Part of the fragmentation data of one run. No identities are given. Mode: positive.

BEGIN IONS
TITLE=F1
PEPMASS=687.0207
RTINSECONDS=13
85.030 33
97.028 36
127.038 104
138.054 57
145.049 430
163.060 999
164.063 97
168.066 69
204.086 64
247.046 29
261.029 29
305.070 38
321.048 30
325.113 348
326.118 37
343.123 34
366.143 38
519.661 30
END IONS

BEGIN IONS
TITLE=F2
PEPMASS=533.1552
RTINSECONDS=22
173.029 37
182.034 150
191.039 420
200.044 184
251.065 39
261.031 79
263.059 267
272.065 392
279.038 75
281.070 236
321.049 202
322.053 38
332.086 93
344.086 117
353.091 324
362.098 999
363.065 51
363.097 56
END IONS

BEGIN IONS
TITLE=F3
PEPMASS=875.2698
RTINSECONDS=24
272.065 22
281.074 15
353.088 45
362.097 999
363.100 88
364.094 22
533.153 101
533.654 49
534.161 25
END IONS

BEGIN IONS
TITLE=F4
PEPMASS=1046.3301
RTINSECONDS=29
163.060 42
272.068 15
325.112 68
326.113 13
343.122 24
344.126 20
353.104 15
362.096 999
363.098 59
364.090 13
365.104 160
366.132 24
533.154 439
533.656 178
534.157 52
534.664 17
END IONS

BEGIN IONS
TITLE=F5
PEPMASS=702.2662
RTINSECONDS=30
127.040 40
145.049 109
163.060 430
164.060 20
182.037 20
191.037 35
263.060 47
272.062 87
281.072 62
321.051 30
325.112 135
326.121 26
343.121 59
344.085 41
353.092 158
362.096 999
363.097 75
365.105 131
END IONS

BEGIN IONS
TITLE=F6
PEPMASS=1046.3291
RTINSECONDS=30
163.061 42
325.113 50
343.124 23
360.147 11
362.096 999
363.100 95
364.095 13
365.106 134
533.154 419
533.656 199
534.156 75
534.659 18
702.226 16
704.213 13
704.711 18
END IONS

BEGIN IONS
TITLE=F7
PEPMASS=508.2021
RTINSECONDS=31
85.030 45
103.054 28
120.081 999
121.084 92
131.049 57
138.054 19
145.050 58
149.058 61
163.057 39
166.086 698
167.090 66
191.038 28
200.045 18
204.083 20
261.028 24
362.095 26
365.104 75
366.148 19
END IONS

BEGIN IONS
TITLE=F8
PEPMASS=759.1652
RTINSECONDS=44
269.012 141
279.038 305
288.997 71
321.048 613
322.044 84
333.046 95
365.104 133
393.068 92
403.033 73
417.050 153
419.046 243
435.057 628
437.050 282
483.100 999
484.101 203
485.124 83
603.151 467
604.139 104
END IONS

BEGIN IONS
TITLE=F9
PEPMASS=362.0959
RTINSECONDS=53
85.030 814
111.017 409
123.043 531
139.012 485
146.025 514
155.008 409
161.031 603
163.080 405
182.033 640
184.035 578
195.941 384
203.052 443
232.061 384
262.027 544
263.067 464
277.094 438
305.087 527
347.104 999
END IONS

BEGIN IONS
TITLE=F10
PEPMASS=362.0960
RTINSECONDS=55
97.036 574
124.051 358
127.039 909
150.026 397
152.949 393
158.996 743
180.980 425
181.072 527
182.034 999
183.998 582
190.960 385
191.036 393
200.047 456
212.040 464
261.023 720
263.060 488
281.972 358
305.084 378
END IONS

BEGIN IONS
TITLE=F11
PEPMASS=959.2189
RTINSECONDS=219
170.135 28
183.148 207
184.151 26
189.121 84
211.144 215
284.161 52
286.175 999
287.179 148
565.937 27
729.358 27
826.361 27
830.131 38
830.378 56
858.391 40
858.900 58
859.396 29
880.406 29
898.484 29
END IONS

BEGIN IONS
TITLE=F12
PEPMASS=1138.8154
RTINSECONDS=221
183.150 81
204.090 61
211.146 68
286.176 999
287.176 145
288.183 90
366.143 66
418.405 69
603.419 67
644.008 78
788.418 68
998.967 76
1067.018 104
1067.558 85
1068.518 71
1119.594 66
1126.123 73
1138.829 166
END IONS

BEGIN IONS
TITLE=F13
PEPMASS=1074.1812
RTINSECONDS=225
86.098 59
183.150 227
184.150 65
189.123 91
211.144 241
212.142 47
244.088 51
286.174 999
287.181 232
365.146 46
812.792 57
813.024 47
896.734 61
902.748 84
940.082 48
940.439 67
978.779 96
979.462 88
END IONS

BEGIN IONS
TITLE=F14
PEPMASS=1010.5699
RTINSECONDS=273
169.133 999
183.151 420
197.129 737
205.117 415
230.114 505
280.166 821
282.184 479
325.189 631
396.224 778
426.236 658
448.229 488
509.311 706
572.331 477
572.834 507
622.394 690
729.398 567
862.473 638
863.479 460
END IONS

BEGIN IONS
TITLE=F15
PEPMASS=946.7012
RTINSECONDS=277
169.134 290
183.149 999
185.163 502
205.119 329
211.144 497
213.159 822
226.118 371
310.214 466
325.187 300
354.177 634
423.299 227
448.230 267
453.246 513
552.314 525
572.325 226
663.381 244
762.456 250
862.476 365
END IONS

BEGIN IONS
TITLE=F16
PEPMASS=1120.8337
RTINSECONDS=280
183.148 509
198.124 398
211.145 451
226.116 999
245.127 374
268.169 266
318.150 332
340.164 502
344.198 336
367.238 403
410.239 382
437.217 418
460.214 339
473.241 386
523.316 302
566.329 390
924.996 268
1037.541 360
END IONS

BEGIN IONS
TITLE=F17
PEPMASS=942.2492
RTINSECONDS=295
110.072 139
136.074 291
169.133 163
183.149 347
198.123 286
211.142 246
212.141 158
217.136 185
226.118 999
227.122 187
233.130 145
257.125 233
261.121 194
323.166 161
436.218 146
436.257 161
507.227 151
716.361 191
END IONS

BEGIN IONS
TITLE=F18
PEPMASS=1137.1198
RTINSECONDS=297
115.085 156
169.095 153
169.132 141
183.149 333
197.126 155
211.143 350
226.118 999
268.165 140
318.144 134
323.171 154
367.234 167
408.259 138
436.257 199
453.243 167
511.282 135
566.320 137
624.368 166
1059.615 157
END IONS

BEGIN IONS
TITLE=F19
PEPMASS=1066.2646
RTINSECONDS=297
136.075 208
183.148 389
198.124 262
211.144 376
217.135 141
226.119 999
323.173 218
339.202 141
340.158 148
354.176 201
410.238 175
436.255 307
453.243 150
473.239 141
507.224 168
511.289 157
624.368 214
716.350 158
END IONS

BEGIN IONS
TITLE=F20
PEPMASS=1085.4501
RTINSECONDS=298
169.132 138
183.148 451
198.124 147
211.143 332
217.133 104
226.118 999
268.163 151
323.172 191
327.165 114
340.162 143
410.240 228
436.253 257
453.248 157
470.240 120
511.286 135
598.304 110
624.375 164
776.459 109
END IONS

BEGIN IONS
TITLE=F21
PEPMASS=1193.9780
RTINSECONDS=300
183.149 534
198.123 160
211.141 417
226.118 999
245.125 153
268.166 152
323.170 241
327.168 193
339.202 155
354.175 180
436.253 372
437.254 184
453.249 196
470.242 227
598.301 189
624.368 206
1059.615 301
1143.660 189
END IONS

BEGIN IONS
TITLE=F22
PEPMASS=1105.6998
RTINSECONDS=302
129.103 176
136.075 181
183.150 342
198.122 171
211.142 520
226.118 999
227.119 192
245.130 160
323.171 351
324.225 167
354.176 209
367.232 194
436.250 387
437.257 232
511.295 160
578.291 196
624.363 312
1059.602 176
END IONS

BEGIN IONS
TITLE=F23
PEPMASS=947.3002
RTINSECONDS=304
136.076 137
169.132 162
183.149 535
198.124 199
211.143 537
226.118 999
226.153 194
227.119 209
233.129 143
245.126 151
260.104 128
323.171 275
354.175 176
410.238 175
436.257 222
453.245 249
578.295 147
624.367 184
END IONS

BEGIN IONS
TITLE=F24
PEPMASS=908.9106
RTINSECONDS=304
129.103 263
136.075 173
183.149 220
197.128 142
198.122 175
211.145 565
217.132 204
226.117 999
227.111 138
228.133 169
245.127 135
268.163 139
282.182 151
323.168 185
354.177 151
436.255 170
453.247 157
598.301 143
END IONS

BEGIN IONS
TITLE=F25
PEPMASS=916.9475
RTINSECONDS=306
110.073 170
169.134 177
183.148 614
198.124 288
211.144 576
226.119 999
226.155 209
323.170 277
325.187 195
327.166 187
354.175 298
436.253 262
470.241 173
511.287 225
598.309 183
624.370 249
640.376 278
697.365 169
END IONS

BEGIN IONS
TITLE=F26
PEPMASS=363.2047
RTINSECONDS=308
179.021 11
183.069 81
201.080 87
219.090 227
219.271 20
220.095 19
237.101 999
238.105 88
239.104 41
255.111 116
260.126 14
363.205 39
END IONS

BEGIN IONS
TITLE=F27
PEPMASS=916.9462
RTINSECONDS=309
115.087 228
183.148 527
198.123 158
211.143 369
217.132 176
226.119 999
226.156 192
323.170 343
327.165 191
339.202 158
354.178 159
436.254 190
440.251 154
453.243 135
507.224 230
511.288 137
624.375 213
862.480 154
END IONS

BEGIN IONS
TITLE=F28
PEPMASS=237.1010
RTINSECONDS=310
128.993 27
147.054 19
147.079 40
165.049 31
169.053 26
178.126 23
183.066 106
184.066 21
201.078 159
219.089 257
220.094 68
225.042 19
237.100 999
END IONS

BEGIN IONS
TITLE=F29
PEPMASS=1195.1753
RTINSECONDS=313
183.150 667
211.145 657
226.118 999
268.128 615
286.138 777
309.161 301
323.168 364
339.204 328
371.229 339
381.214 522
388.166 285
399.223 497
436.257 634
511.293 518
598.302 393
946.530 341
1059.615 369
1143.648 291
END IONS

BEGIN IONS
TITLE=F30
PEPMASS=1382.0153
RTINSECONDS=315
211.144 341
226.118 544
268.165 385
367.234 291
410.245 483
453.239 426
480.313 289
566.327 522
578.308 365
584.305 484
584.810 325
677.401 405
682.875 340
736.369 309
1284.688 379
1363.727 999
1364.728 703
1365.743 312
END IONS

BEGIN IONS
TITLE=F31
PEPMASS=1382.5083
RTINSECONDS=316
211.144 313
226.116 480
244.164 296
268.165 517
340.170 277
367.235 510
410.238 640
453.244 279
566.327 368
578.298 463
584.299 272
682.367 415
736.360 471
1167.611 329
1284.697 340
1285.695 323
1363.730 999
1364.729 647
END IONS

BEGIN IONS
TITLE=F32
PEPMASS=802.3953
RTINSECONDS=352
95.086 80
188.093 48
220.035 324
221.038 57
226.115 57
250.050 35
268.055 87
337.271 999
338.274 245
347.966 49
390.936 36
556.309 73
571.030 39
604.316 40
626.577 34
654.291 46
666.041 36
802.396 75
END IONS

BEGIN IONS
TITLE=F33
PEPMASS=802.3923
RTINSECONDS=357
122.058 70
140.070 112
152.070 154
188.089 105
220.037 135
294.080 58
337.273 999
338.277 251
538.296 151
539.300 75
556.303 861
557.306 221
558.313 60
586.314 195
587.315 62
604.316 110
766.362 52
802.393 49
END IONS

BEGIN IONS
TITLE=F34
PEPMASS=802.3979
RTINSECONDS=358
122.060 48
140.070 91
152.070 123
170.083 52
188.092 94
206.099 47
220.035 135
294.072 47
337.274 999
338.276 257
538.290 163
539.294 80
556.301 655
557.307 279
558.313 48
568.306 42
586.312 92
604.325 90
END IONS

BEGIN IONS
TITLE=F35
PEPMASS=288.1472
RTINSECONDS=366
82.979 34
98.985 39
109.101 36
125.962 56
127.038 34
155.153 40
159.032 42
205.054 42
211.102 156
229.111 305
247.121 580
248.123 62
249.123 64
251.097 40
265.132 999
265.211 40
266.134 42
283.139 110
END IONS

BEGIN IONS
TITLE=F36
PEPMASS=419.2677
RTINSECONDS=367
211.100 154
212.102 11
229.111 191
230.111 29
247.120 613
248.124 73
249.126 22
265.131 999
266.135 95
267.129 28
283.143 116
284.149 15
401.253 30
419.270 42
END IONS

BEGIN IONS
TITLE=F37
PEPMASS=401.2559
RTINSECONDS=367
211.100 83
212.097 13
213.166 10
229.110 115
230.113 18
247.085 33
247.121 546
247.294 14
248.127 81
249.156 44
265.132 999
265.275 14
266.133 86
267.135 44
283.143 60
284.141 15
385.282 14
401.261 14
END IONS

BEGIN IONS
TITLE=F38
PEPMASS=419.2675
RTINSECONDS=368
165.006 11
211.101 167
229.111 162
230.112 28
247.122 562
247.174 20
247.250 11
248.124 107
250.004 11
265.133 999
266.135 104
267.141 18
283.142 132
341.050 14
353.020 12
383.245 20
401.259 19
419.273 16
END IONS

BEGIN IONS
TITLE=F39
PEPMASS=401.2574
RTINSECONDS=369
145.146 43
147.954 42
181.025 45
211.101 195
229.109 140
230.120 89
247.082 52
247.120 806
248.128 46
249.119 41
252.976 48
265.131 999
266.137 122
267.135 46
283.141 160
337.198 46
345.194 46
385.288 44
END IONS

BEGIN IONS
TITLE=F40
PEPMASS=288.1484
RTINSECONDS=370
127.037 34
135.010 29
141.055 25
143.004 24
179.951 25
201.047 28
211.102 120
212.100 29
219.019 26
227.065 26
229.110 201
231.112 24
247.120 653
248.122 100
265.131 999
266.138 111
283.142 80
288.146 23
END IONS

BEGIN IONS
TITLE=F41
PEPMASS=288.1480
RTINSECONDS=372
121.066 73
153.126 45
165.007 45
165.056 43
191.017 47
211.098 118
229.114 74
230.108 44
245.948 52
247.121 520
249.136 42
252.883 45
253.111 47
254.839 53
265.098 47
265.132 999
266.133 42
283.141 142
END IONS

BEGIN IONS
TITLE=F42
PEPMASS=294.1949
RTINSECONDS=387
95.088 60
100.995 60
112.029 58
112.991 72
131.001 321
134.996 45
149.011 340
149.039 37
167.023 596
203.114 40
223.050 240
239.133 185
253.132 48
257.140 217
257.206 76
258.148 112
275.153 999
276.155 169
END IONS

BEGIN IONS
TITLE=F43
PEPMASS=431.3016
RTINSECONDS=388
112.028 281
131.001 377
149.011 492
167.022 467
185.033 110
203.111 429
212.119 109
223.048 801
239.131 158
257.141 247
275.152 999
276.158 128
293.163 335
294.194 304
294.699 117
331.177 615
332.181 108
349.188 805
END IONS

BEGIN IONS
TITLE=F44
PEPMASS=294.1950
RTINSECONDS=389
93.073 53
95.087 104
109.100 51
112.028 99
112.990 100
123.119 52
131.001 415
134.997 83
149.012 484
167.024 527
185.032 60
215.106 51
223.048 226
239.130 410
257.142 323
257.207 80
275.154 999
276.153 145
END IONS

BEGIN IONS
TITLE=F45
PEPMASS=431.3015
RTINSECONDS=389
112.028 176
131.003 548
149.012 431
167.021 421
203.110 225
205.039 104
223.050 999
224.051 115
239.130 162
257.140 355
257.210 171
275.155 840
293.163 377
294.193 230
331.181 556
332.178 104
349.193 475
350.192 233
END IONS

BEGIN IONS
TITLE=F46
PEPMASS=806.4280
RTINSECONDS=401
140.073 69
152.067 117
184.077 53
220.037 82
268.055 50
294.075 50
341.307 999
342.307 219
542.322 158
560.333 810
561.337 224
562.361 74
590.344 136
591.349 72
608.357 99
770.410 77
771.407 59
806.435 106
END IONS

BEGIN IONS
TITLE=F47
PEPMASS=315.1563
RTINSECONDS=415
105.031 125
105.073 51
129.070 53
132.960 54
149.065 103
150.024 48
203.053 51
223.073 57
239.132 311
255.229 68
257.143 274
258.143 54
275.152 999
276.154 213
291.128 75
293.161 440
294.166 115
311.166 70
END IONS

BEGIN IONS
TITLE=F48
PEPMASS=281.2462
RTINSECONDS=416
97.029 48
97.102 59
98.105 47
103.037 49
111.048 48
142.077 52
149.025 999
150.028 90
167.032 57
190.171 49
226.158 49
243.121 71
243.273 53
257.141 145
259.115 46
275.151 538
276.151 72
279.144 89
END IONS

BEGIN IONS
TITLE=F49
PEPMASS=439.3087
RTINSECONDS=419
122.957 14
151.024 17
165.040 16
170.994 18
219.191 32
233.012 16
239.131 191
240.154 15
257.141 327
258.142 36
275.153 999
276.153 105
293.163 399
294.168 65
311.169 40
321.240 14
381.192 15
437.184 23
END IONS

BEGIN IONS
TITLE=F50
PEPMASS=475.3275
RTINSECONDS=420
189.001 21
239.132 158
254.998 16
257.143 156
258.146 46
266.810 17
274.116 17
275.152 999
276.155 137
277.156 16
293.164 420
294.167 41
311.170 53
335.204 19
439.318 17
451.154 19
473.192 15
475.330 22
END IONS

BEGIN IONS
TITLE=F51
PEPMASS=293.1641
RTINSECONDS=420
97.054 26
117.068 31
118.924 24
161.105 24
171.055 33
175.066 24
177.005 32
177.082 24
197.045 23
236.139 23
239.132 228
240.134 32
242.091 28
257.145 315
275.152 999
276.155 187
277.177 40
293.163 405
END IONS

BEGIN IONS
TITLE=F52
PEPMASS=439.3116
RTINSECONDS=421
147.041 30
148.893 25
214.960 34
239.132 178
243.148 23
257.141 185
258.138 36
264.943 22
275.152 999
276.158 108
284.298 26
293.124 27
293.163 293
294.173 65
298.169 35
301.005 29
311.170 28
371.219 30
END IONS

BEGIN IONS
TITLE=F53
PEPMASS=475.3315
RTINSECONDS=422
156.935 19
167.027 34
201.030 17
238.130 19
239.132 210
257.142 214
257.177 18
258.147 28
259.030 17
275.153 999
275.337 32
276.154 161
293.165 405
294.164 71
309.136 28
311.169 70
314.137 20
356.911 19
END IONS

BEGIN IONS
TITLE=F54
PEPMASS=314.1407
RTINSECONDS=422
81.035 64
97.100 70
98.989 66
105.034 249
148.960 84
149.060 273
152.026 63
191.037 71
194.924 70
235.042 58
239.129 123
257.143 140
272.096 62
275.154 999
291.119 67
293.161 674
294.161 176
311.172 112
END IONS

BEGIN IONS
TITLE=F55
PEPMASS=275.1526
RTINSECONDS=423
84.961 33
99.042 17
105.002 22
110.977 32
129.024 17
131.007 20
133.989 19
147.000 19
179.070 19
199.068 18
226.065 16
239.130 307
240.131 43
241.169 19
257.141 243
258.151 50
261.136 22
275.153 999
END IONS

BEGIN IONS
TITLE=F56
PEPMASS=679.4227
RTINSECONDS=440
184.079 160
267.161 154
268.171 100
285.177 251
303.184 999
304.186 273
315.163 125
321.196 295
341.204 272
359.208 504
360.212 92
375.255 380
377.222 164
395.186 197
551.398 120
569.416 195
570.418 124
587.413 100
END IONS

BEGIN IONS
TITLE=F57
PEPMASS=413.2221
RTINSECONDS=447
125.030 73
136.935 81
137.015 77
149.019 69
152.066 67
155.980 75
184.076 72
193.047 70
210.981 68
224.121 74
293.183 239
305.258 84
311.188 619
312.191 156
329.200 999
341.241 66
355.222 68
370.054 66
END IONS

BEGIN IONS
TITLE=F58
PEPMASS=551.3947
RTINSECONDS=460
95.085 61
130.999 137
149.012 174
167.020 335
175.150 55
197.118 394
206.124 159
243.141 126
263.235 205
319.195 375
320.194 139
337.203 999
338.209 147
339.198 50
355.215 224
374.254 546
374.757 194
393.232 63
END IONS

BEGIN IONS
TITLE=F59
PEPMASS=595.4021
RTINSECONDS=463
85.102 11
301.200 31
317.178 847
317.345 11
318.181 189
319.157 15
319.195 12
320.216 10
321.172 19
335.134 11
335.189 999
335.302 11
336.192 196
337.187 18
339.174 15
353.196 13
END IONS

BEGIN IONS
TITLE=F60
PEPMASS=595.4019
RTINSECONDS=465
80.950 22
107.086 17
110.981 22
111.116 21
116.993 23
192.192 19
301.193 70
313.264 20
317.178 808
318.182 124
321.208 17
335.114 22
335.189 999
336.191 256
337.194 36
339.284 16
349.228 19
353.211 23
END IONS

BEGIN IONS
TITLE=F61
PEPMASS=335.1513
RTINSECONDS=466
95.088 162
128.984 228
140.984 263
146.995 179
149.011 264
149.058 168
154.999 174
156.984 225
166.995 327
172.992 218
174.990 164
186.991 197
203.018 324
280.128 160
317.177 999
318.185 348
331.128 191
333.149 261
END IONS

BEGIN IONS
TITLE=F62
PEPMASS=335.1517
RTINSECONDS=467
140.984 173
146.995 144
153.024 159
161.009 214
165.005 159
167.000 180
168.992 144
174.990 188
178.981 156
179.009 128
182.993 146
185.010 199
189.003 167
191.000 168
317.178 999
318.181 235
333.151 131
333.167 182
END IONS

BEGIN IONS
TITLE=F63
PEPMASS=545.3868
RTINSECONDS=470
104.105 40
113.000 39
126.984 47
198.102 44
225.058 50
247.124 49
317.180 585
323.230 42
330.190 39
331.218 60
335.191 999
336.196 165
347.186 39
355.230 39
415.983 49
428.975 44
528.474 57
END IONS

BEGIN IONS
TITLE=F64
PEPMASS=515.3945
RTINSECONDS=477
112.027 197
131.000 116
149.010 176
167.021 238
223.047 562
231.141 490
295.192 192
296.199 98
313.207 519
331.215 999
332.222 124
349.225 103
350.256 475
350.759 231
387.243 571
388.247 180
405.258 325
406.255 120
END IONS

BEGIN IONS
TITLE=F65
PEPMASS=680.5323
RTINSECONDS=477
223.047 20
231.142 74
240.146 16
313.272 13
331.215 24
350.256 253
350.759 103
351.260 27
353.265 999
354.269 85
359.262 13
387.241 32
405.249 13
END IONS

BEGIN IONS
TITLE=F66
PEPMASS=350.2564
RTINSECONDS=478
95.085 188
96.088 144
100.991 88
103.074 80
112.127 95
131.004 266
167.022 485
179.034 81
223.047 266
239.242 110
267.096 74
295.192 262
296.198 147
313.202 343
313.273 236
314.278 77
331.214 999
332.217 197
END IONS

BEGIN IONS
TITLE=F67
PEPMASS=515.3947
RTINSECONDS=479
112.030 123
131.002 137
149.012 143
167.021 270
223.049 833
231.143 536
295.201 155
313.206 470
313.269 250
314.208 126
331.214 999
332.217 384
350.257 598
350.760 139
351.253 155
387.246 632
388.251 136
405.255 274
END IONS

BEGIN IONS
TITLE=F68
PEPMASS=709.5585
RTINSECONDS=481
167.025 13
198.128 16
231.140 27
239.239 15
339.216 13
339.292 12
350.756 19
351.262 13
353.266 999
354.271 168
355.271 33
361.205 14
363.265 29
363.762 20
377.264 20
379.282 903
380.285 181
381.288 30
END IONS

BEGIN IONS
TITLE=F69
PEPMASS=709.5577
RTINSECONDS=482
239.232 19
343.197 19
353.266 999
354.268 223
355.270 24
361.203 18
362.249 18
363.271 40
365.149 21
366.149 15
376.276 14
377.262 17
377.309 18
379.282 827
380.284 166
381.284 15
421.187 14
634.315 15
END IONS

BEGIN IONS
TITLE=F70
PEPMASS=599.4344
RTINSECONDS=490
111.114 11
196.931 10
242.108 12
247.252 15
319.194 317
319.270 10
320.197 62
321.228 26
337.204 999
338.209 205
339.219 36
340.175 10
355.214 206
356.219 27
357.233 11
498.287 12
END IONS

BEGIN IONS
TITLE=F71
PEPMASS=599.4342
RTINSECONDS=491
109.106 21
187.024 13
311.255 11
319.195 319
320.201 45
321.223 23
332.081 10
337.205 999
338.207 200
339.211 36
340.194 10
355.216 267
356.226 41
END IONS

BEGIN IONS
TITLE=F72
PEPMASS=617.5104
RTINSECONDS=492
189.007 122
191.001 88
203.020 155
333.149 139
334.166 143
335.166 565
336.163 181
337.165 594
338.170 117
339.163 140
351.165 98
353.177 97
455.984 82
475.995 128
477.986 143
540.001 345
558.008 126
617.511 999
END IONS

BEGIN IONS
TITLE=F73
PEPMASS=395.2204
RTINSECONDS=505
115.964 176
116.975 177
140.986 163
142.999 193
145.013 210
158.995 166
161.008 275
167.035 179
170.993 448
172.992 159
173.014 164
174.990 999
177.007 160
179.000 254
184.984 227
189.007 806
190.999 177
199.025 254
END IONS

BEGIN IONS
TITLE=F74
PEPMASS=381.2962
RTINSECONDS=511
131.000 219
145.012 209
149.008 318
153.018 298
157.014 396
161.007 215
169.017 208
170.994 807
172.989 336
174.988 529
176.986 209
185.010 767
187.003 278
189.005 999
191.002 481
199.024 367
201.017 332
205.015 266
END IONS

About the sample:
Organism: Homo sapiens
Instrument: maXis
Method: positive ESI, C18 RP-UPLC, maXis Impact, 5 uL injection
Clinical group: healthy
Extract: methanol-water (4:1)
Material: breast milk
Tags: breast milk, GNPS, SEED CMI
Accession: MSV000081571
